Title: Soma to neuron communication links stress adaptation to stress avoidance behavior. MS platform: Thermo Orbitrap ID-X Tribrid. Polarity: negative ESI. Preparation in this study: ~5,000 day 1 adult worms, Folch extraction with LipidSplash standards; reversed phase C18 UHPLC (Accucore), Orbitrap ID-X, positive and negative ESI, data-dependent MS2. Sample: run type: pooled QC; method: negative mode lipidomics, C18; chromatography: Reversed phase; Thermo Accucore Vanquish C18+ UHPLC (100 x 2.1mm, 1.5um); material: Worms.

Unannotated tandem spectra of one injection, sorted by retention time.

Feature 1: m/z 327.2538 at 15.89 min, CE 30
(59.014, 52);(73.030, 19);(84.084, 17);(87.009, 18);(112.955, 18);(309.244, 22);(327.257, 100)

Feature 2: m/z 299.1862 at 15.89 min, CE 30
(59.014, 90);(73.029, 35);(83.084, 28);(87.008, 41);(99.908, 25);(107.079, 25);(183.830, 27);(217.002, 42);(299.190, 100)

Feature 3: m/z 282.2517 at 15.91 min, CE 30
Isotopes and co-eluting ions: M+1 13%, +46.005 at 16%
(52.724, 7);(58.831, 7);(83.833, 6);(181.214, 6);(189.122, 7);(282.252, 100)

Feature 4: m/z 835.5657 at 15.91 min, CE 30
(168.043, 27);(269.248, 100);(270.253, 45);(283.265, 95);(284.266, 53);(305.249, 71);(306.253, 54);(753.568, 34);(760.634, 78);(761.623, 95)

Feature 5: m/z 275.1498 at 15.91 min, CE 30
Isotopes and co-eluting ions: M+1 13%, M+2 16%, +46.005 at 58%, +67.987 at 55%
(57.034, 45);(59.014, 100);(87.009, 49);(99.046, 40);(275.153, 67)

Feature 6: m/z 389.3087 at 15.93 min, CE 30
(59.014, 100);(87.009, 6);(189.836, 4);(324.392, 3)

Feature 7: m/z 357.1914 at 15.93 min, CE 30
(59.014, 100);(87.008, 45);(143.071, 44);(156.138, 43);(357.189, 80)

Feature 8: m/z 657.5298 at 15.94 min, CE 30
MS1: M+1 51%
(69.925, 100);(72.286, 94);(479.200, 92)

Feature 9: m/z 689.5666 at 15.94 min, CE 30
(86.778, 31);(104.845, 36);(241.218, 100);(629.580, 100)

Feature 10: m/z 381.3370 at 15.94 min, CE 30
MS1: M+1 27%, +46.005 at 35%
(76.161, 18);(81.261, 18);(99.852, 17);(154.588, 17);(378.383, 18);(381.332, 100)

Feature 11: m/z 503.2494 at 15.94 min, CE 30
(59.014, 100);(272.163, 36);(382.433, 36);(435.820, 34);(443.231, 41);(470.358, 42)

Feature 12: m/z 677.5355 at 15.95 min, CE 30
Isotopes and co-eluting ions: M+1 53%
(79.085, 86);(100.933, 100);(188.847, 91);(560.171, 100)

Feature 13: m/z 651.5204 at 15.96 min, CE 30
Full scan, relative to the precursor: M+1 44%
(75.553, 100);(90.079, 83);(113.546, 82);(117.205, 99);(136.231, 92);(507.766, 89);(594.822, 87)

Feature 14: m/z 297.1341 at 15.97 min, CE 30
(59.014, 100)

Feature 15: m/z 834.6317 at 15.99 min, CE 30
(168.043, 21);(169.046, 5);(269.249, 10);(283.264, 9);(305.249, 12);(757.628, 16);(758.627, 12);(759.629, 38);(760.632, 100);(761.635, 6)

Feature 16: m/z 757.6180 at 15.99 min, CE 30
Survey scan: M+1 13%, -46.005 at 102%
(168.043, 41);(281.249, 1);(757.623, 100)

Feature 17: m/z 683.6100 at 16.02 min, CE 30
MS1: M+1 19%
(100.934, 7);(205.228, 6);(307.710, 7);(683.613, 100)

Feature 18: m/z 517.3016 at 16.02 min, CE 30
(54.976, 36);(59.014, 100);(61.988, 43);(113.060, 50);(186.038, 45);(241.269, 34);(431.859, 35)

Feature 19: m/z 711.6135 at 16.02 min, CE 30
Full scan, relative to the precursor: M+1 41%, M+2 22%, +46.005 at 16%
(110.070, 91);(174.926, 89);(283.181, 87);(357.275, 100)

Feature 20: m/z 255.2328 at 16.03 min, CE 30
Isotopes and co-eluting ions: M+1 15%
(87.009, 1);(255.232, 100)

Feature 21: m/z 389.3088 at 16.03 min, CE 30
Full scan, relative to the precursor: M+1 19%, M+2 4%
(59.014, 100);(87.009, 3);(143.072, 4);(354.412, 3)

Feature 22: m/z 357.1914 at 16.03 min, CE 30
(57.035, 37);(59.014, 100);(87.009, 43);(143.071, 33);(154.078, 26);(168.997, 29);(225.903, 28);(305.097, 26);(357.187, 56)

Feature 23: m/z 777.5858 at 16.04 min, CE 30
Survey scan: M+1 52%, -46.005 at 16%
(129.057, 41);(146.075, 18);(635.563, 56);(653.574, 97);(695.580, 100);(717.562, 44)

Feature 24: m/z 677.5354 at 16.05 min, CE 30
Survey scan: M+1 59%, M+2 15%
(77.679, 87);(127.278, 87);(140.365, 99);(187.423, 100);(332.806, 95);(664.514, 93)

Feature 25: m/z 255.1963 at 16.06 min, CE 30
(255.198, 10);(255.233, 100);(255.259, 2)

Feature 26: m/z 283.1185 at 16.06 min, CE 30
(59.014, 100)

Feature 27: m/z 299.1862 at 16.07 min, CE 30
(59.014, 45);(87.009, 60);(87.064, 21);(299.189, 100)

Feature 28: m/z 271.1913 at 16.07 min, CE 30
(59.014, 75);(73.030, 76);(87.009, 76);(122.004, 54);(147.194, 50);(225.190, 59);(271.194, 100)

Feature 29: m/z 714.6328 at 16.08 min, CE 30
(255.234, 3);(267.233, 100);(268.236, 7);(281.248, 4);(446.306, 4);(464.315, 8)

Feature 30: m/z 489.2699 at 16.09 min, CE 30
(59.014, 100);(59.933, 38);(67.009, 33);(97.065, 33);(127.077, 30);(393.105, 37);(418.937, 32);(427.020, 35);(489.275, 50)

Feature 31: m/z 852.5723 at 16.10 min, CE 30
(197.183, 54);(283.263, 69);(295.266, 82);(307.264, 100);(447.198, 56);(698.948, 59)

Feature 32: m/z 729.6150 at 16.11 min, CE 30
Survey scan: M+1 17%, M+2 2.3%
(267.233, 43);(280.237, 23);(281.248, 100);(282.256, 21)

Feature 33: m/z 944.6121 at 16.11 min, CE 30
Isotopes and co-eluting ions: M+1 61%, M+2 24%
(100.934, 100);(101.025, 3);(101.934, 4);(115.921, 2);(141.016, 13);(157.051, 3);(158.975, 76);(159.066, 6);(788.638, 5)

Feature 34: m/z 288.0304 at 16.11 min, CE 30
(59.014, 100);(185.963, 5);(203.972, 10);(227.973, 14);(228.979, 5)

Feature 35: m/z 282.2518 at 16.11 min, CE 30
(100.062, 8);(121.997, 8);(123.939, 7);(155.187, 8);(282.252, 100)

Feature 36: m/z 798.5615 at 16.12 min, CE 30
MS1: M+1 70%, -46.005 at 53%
(267.233, 17);(268.237, 8);(280.235, 4);(281.249, 100);(282.252, 6);(295.264, 33);(434.307, 5);(452.314, 10);(513.235, 4);(716.564, 35)

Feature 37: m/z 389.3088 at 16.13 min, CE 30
(57.748, 5);(59.014, 100);(62.256, 5);(78.165, 4);(87.009, 6);(133.028, 5)

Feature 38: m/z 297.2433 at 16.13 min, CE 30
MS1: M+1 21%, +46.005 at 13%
(297.203, 8);(297.244, 100);(297.281, 26)

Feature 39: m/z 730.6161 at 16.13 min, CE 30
(140.012, 94);(235.876, 24);(267.233, 37);(281.249, 100);(285.171, 28)

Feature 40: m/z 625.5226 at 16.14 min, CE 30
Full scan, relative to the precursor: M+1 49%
(171.742, 93);(178.448, 100);(199.134, 95);(219.220, 98)

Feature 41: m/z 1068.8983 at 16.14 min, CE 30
(188.959, 52);(605.574, 100);(785.640, 72)

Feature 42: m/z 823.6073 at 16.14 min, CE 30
(119.008, 29);(180.194, 38);(189.989, 35);(212.109, 31);(281.250, 100);(282.252, 61);(741.574, 62);(785.636, 66)

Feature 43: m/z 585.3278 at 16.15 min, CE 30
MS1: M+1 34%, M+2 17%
(159.085, 100);(301.345, 5);(351.046, 5);(382.036, 5)

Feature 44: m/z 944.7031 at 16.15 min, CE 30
(100.934, 100);(101.933, 4);(141.017, 32);(158.975, 70);(159.029, 4);(159.067, 9);(168.042, 4);(396.370, 3);(784.619, 3);(788.637, 10)

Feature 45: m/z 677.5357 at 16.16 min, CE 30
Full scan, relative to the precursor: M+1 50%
(103.514, 78);(109.401, 71);(122.594, 79);(131.055, 90);(186.701, 76);(187.447, 100);(280.822, 72);(404.294, 77)

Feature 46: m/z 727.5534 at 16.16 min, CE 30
(158.977, 17);(256.204, 19);(267.232, 27);(279.233, 100);(280.237, 18);(281.248, 38);(667.603, 22)

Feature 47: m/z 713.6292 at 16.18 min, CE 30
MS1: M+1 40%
(267.233, 100);(446.304, 4);(464.314, 8)

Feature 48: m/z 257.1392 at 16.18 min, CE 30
(87.009, 64);(123.001, 37);(137.061, 61);(153.092, 56);(164.952, 41);(257.142, 100)

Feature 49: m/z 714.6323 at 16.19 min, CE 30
(267.233, 100);(268.236, 7);(446.305, 4);(464.315, 9)

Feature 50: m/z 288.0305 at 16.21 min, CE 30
(59.014, 100);(185.963, 4);(203.973, 13);(227.973, 14);(228.981, 4)

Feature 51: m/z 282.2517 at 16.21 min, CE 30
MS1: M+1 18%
(75.685, 8);(76.294, 9);(99.046, 9);(155.696, 8);(173.665, 9);(219.254, 8);(282.252, 100)

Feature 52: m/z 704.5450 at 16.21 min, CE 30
(75.900, 79);(273.847, 100);(274.700, 95);(423.196, 95)

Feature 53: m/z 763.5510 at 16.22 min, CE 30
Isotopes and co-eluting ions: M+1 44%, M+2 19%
(112.695, 5);(120.678, 6);(121.029, 100);(589.773, 5);(601.900, 6)

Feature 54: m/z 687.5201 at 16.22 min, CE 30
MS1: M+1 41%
(130.633, 22);(260.379, 21);(287.804, 23);(428.403, 22);(627.576, 100)

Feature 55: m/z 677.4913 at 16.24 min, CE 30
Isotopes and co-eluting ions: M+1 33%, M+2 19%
(121.688, 80);(124.735, 77);(208.705, 79);(285.525, 79);(289.723, 83);(363.217, 100)

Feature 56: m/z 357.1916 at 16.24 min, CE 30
(59.014, 100);(80.886, 24);(87.008, 42);(143.071, 37);(357.189, 54)

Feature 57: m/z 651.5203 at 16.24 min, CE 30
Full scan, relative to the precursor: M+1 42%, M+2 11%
(113.217, 82);(122.698, 81);(152.276, 90);(546.179, 81);(568.072, 100)

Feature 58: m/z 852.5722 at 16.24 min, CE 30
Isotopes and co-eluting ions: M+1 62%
(140.012, 4);(279.233, 100);(280.238, 7);(295.263, 4);(311.296, 30);(312.298, 4);(424.382, 3);(508.341, 5);(770.574, 20);(771.576, 4)

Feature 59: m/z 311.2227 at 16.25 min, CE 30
(223.207, 83);(311.223, 100)

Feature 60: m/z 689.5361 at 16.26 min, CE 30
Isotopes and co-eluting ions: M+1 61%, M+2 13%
(85.565, 69);(100.933, 100);(125.284, 96);(170.106, 74);(240.599, 64)

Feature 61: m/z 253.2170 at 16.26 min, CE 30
(70.838, 13);(89.822, 12);(117.474, 13);(209.155, 76);(253.216, 100)

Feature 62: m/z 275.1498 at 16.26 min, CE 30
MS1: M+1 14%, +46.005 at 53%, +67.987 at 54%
(51.073, 53);(56.958, 46);(59.014, 100);(72.952, 51);(99.045, 66);(153.893, 50);(215.973, 50);(275.153, 90)

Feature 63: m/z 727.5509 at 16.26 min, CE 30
(89.080, 29);(269.250, 51);(279.233, 100);(281.249, 59);(621.533, 27)

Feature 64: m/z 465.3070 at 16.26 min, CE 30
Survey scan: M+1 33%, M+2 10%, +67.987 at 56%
(59.014, 100);(137.974, 12);(240.817, 14);(405.288, 37)

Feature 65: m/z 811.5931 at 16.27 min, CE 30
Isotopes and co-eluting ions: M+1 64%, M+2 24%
(140.012, 21);(203.099, 5);(284.204, 4);(309.280, 6);(482.023, 4);(729.592, 100);(730.596, 12)

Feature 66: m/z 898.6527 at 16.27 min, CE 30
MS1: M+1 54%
(116.994, 12);(157.870, 15);(159.959, 13);(281.247, 72);(283.266, 15);(305.248, 100);(311.296, 53);(824.625, 26)

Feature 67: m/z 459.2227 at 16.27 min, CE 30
(59.014, 100);(79.111, 27);(80.896, 27);(271.015, 26);(459.228, 62)

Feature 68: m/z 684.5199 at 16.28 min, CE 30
(92.927, 84);(96.602, 100);(107.977, 99);(298.514, 85);(390.115, 97)

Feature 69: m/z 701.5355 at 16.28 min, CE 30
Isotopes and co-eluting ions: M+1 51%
(100.934, 6);(163.062, 3);(241.217, 51);(255.198, 4);(255.233, 100);(256.236, 42);(257.240, 19);(269.248, 35);(464.314, 4);(478.334, 5)

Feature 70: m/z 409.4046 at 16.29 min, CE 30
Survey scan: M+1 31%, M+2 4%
(409.405, 100)

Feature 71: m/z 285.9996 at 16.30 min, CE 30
(59.014, 100);(193.997, 18);(225.979, 22)

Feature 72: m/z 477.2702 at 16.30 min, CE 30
(51.063, 20);(57.035, 43);(59.014, 100);(113.061, 26)

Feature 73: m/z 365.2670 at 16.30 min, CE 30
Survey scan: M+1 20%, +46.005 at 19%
(59.014, 28);(61.921, 23);(135.528, 23);(158.553, 22);(171.260, 25);(283.265, 100)

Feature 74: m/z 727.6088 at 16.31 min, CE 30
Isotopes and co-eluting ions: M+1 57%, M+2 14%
(279.233, 58);(280.239, 31);(281.248, 100);(362.975, 19);(464.310, 20);(599.697, 18);(627.199, 25)

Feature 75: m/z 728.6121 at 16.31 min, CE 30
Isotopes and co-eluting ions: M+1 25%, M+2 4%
(78.959, 25);(81.067, 16);(140.012, 100);(267.235, 16);(269.249, 31);(279.233, 63);(281.249, 85);(282.254, 11);(295.266, 25);(466.328, 10)

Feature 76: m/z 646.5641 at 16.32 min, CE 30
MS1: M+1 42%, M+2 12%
(79.366, 87);(336.124, 100);(588.690, 82);(627.307, 77)

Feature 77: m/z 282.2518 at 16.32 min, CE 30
(52.958, 7);(58.893, 9);(67.890, 6);(282.252, 100)

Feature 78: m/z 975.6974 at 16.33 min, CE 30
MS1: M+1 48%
(116.916, 9);(141.017, 100);(168.043, 12);(584.408, 8);(748.588, 14);(770.571, 12);(819.656, 50)

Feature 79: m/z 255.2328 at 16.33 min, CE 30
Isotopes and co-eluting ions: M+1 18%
(87.009, 1);(255.233, 100)

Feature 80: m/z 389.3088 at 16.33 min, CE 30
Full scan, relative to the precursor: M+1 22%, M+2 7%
(52.428, 3);(53.113, 3);(59.014, 100);(87.009, 4);(95.334, 3);(130.546, 3);(139.077, 4);(239.355, 3)

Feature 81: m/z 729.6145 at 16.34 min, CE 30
(78.959, 18);(81.066, 10);(140.012, 100);(259.234, 7);(267.234, 27);(279.232, 8);(281.249, 25);(282.251, 12);(497.489, 6)

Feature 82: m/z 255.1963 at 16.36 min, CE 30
(87.009, 7);(255.197, 100)

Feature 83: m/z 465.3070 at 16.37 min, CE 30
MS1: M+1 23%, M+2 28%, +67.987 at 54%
(59.014, 100);(61.988, 20);(405.285, 40)

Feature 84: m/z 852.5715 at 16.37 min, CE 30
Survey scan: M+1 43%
(98.537, 9);(151.736, 8);(295.264, 100);(308.705, 8);(770.570, 27)

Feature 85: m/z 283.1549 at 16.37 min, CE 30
(283.155, 1);(283.197, 2);(283.264, 100)

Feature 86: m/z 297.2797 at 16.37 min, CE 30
(87.008, 29);(280.918, 23);(297.281, 100)

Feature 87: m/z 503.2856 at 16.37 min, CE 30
(59.014, 100);(95.051, 25);(158.976, 28);(344.861, 31)

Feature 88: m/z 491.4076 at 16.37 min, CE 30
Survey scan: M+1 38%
(59.014, 34);(61.988, 23);(101.044, 18);(147.010, 14);(259.965, 16);(410.408, 100);(454.089, 15)

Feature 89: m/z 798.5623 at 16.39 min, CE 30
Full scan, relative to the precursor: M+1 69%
(267.233, 100);(268.236, 4);(281.249, 12);(448.323, 5);(466.328, 10);(716.560, 34);(717.563, 3)

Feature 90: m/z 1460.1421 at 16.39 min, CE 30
(267.195, 4);(267.233, 95);(268.237, 6);(281.249, 100);(282.252, 4);(466.333, 6);(478.331, 9);(716.560, 38);(742.575, 42);(743.574, 4)

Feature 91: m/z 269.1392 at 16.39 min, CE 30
(97.931, 100)

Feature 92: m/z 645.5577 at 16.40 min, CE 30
(73.001, 93);(138.182, 79);(156.902, 84);(185.833, 80);(384.829, 100);(419.289, 94);(485.332, 90)

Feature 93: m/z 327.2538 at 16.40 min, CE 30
(59.014, 52);(73.029, 26);(153.854, 16);(201.013, 17);(273.800, 18);(327.257, 100)

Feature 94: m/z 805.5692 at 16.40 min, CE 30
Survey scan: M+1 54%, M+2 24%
(91.179, 22);(96.555, 23);(118.625, 25);(166.119, 25);(179.630, 23);(240.689, 21);(281.250, 100);(531.369, 26)

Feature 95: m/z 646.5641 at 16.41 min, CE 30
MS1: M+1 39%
(75.865, 83);(165.245, 84);(167.992, 85);(211.824, 100);(252.618, 83);(367.796, 88)

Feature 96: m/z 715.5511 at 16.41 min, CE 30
(267.233, 100);(448.320, 4);(466.331, 9)

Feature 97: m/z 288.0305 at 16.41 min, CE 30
(59.014, 100);(185.963, 6);(203.973, 11);(227.973, 15);(228.981, 3)

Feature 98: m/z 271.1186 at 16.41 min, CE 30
(59.014, 43);(87.009, 48);(129.919, 23);(179.793, 24);(183.102, 40);(256.962, 22);(271.121, 100)

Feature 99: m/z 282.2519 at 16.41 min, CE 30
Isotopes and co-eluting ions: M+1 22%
(50.186, 6);(51.533, 6);(102.708, 8);(178.698, 7);(282.252, 100)

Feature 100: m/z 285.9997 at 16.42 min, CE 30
(59.014, 100);(119.960, 20);(160.942, 17);(189.019, 18);(196.094, 20)

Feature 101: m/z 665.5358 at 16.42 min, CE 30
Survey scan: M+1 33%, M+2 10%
(77.317, 81);(91.153, 74);(119.283, 100);(144.283, 84);(332.692, 86);(498.596, 79);(616.575, 84)

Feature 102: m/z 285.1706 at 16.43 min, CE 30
(59.014, 100);(105.008, 19);(121.030, 24);(224.949, 25);(285.173, 51)

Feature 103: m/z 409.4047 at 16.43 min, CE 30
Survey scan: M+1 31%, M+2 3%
(59.014, 1);(409.405, 100)

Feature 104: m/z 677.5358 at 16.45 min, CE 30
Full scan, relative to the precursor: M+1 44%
(84.897, 91);(105.448, 100);(205.893, 97);(627.006, 100)

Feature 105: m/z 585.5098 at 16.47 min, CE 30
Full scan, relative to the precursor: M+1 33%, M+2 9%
(73.736, 81);(93.241, 95);(128.606, 89);(138.614, 90);(212.943, 84);(264.681, 100);(398.035, 90)

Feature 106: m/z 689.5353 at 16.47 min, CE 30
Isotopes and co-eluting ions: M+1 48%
(74.219, 100);(296.016, 96);(360.542, 100);(501.791, 99)

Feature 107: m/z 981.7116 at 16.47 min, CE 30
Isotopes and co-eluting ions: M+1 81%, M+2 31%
(109.080, 6);(323.755, 2);(981.711, 100)

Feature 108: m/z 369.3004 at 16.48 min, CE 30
(59.014, 100);(175.078, 94);(175.099, 87)

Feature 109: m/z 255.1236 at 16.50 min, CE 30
(87.009, 55);(255.125, 100)

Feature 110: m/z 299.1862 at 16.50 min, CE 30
(59.014, 100);(66.070, 32);(87.009, 51);(217.003, 57);(281.921, 31);(287.183, 30);(299.191, 100)

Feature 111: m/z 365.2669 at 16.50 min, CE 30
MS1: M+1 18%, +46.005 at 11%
(94.098, 25);(109.867, 23);(210.217, 21);(283.265, 100)

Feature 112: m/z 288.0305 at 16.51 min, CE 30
(59.014, 100);(185.964, 4);(203.974, 12);(227.973, 16);(228.980, 3)

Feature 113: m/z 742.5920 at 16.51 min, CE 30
(279.233, 100);(280.236, 7);(281.249, 49);(282.253, 4);(293.249, 4);(462.334, 4);(478.331, 4);(480.346, 9)

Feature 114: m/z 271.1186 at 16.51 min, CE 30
(59.014, 42);(68.014, 27);(71.936, 28);(87.009, 57);(183.103, 49);(213.153, 27);(271.121, 100)

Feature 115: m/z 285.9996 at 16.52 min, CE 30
(59.014, 100);(225.978, 21)

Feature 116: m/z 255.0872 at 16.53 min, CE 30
(140.817, 100)

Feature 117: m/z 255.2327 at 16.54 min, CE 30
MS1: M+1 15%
(87.009, 1);(255.233, 100)

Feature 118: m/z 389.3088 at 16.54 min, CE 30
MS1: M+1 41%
(59.014, 100);(87.008, 4);(100.869, 4);(154.033, 4)
